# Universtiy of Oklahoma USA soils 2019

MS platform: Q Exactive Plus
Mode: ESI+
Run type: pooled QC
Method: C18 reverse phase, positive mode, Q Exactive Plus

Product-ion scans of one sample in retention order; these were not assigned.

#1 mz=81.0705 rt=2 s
53.039 244
54.035 265
62.991 20
79.055 887
81.070 999

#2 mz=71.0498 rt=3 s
52.888 35
53.039 161
63.879 33
71.050 999

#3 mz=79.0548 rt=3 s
50.390 29
51.024 49
53.039 321
61.011 46
63.998 190
64.075 27
71.928 39
77.039 59
79.055 999

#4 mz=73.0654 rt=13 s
55.055 275
55.935 33
56.050 88
56.058 109
62.024 42
62.303 21
71.030 999
73.065 108

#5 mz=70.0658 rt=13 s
56.965 999
58.505 70
67.510 162
70.066 274

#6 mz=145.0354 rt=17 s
60.987 46
78.998 76
84.960 108
97.008 102
104.009 36
121.966 29
122.019 999
145.035 32

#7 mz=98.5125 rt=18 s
56.966 999
72.938 43
77.999 37
87.004 283
90.948 22
96.010 39

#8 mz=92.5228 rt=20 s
56.965 20
59.962 40
60.958 999
72.010 21
81.015 142
90.020 88

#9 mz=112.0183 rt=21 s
56.050 20
56.965 116
68.008 55
70.066 23
70.942 154
70.958 29
77.013 116
79.997 31
84.081 34
86.019 47
88.005 78
88.953 55
89.002 999
97.010 32
98.008 626
107.013 39

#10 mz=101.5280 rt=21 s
56.965 999
70.013 165
79.018 557
88.024 192
97.008 31

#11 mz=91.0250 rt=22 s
56.965 999
70.013 46
77.013 23
79.018 156
88.023 71

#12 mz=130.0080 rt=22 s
60.958 24
60.987 41
74.024 30
78.998 196
84.045 76
84.081 23
88.953 244
97.008 999
102.013 23
106.963 48
120.024 263
124.974 21
130.008 38
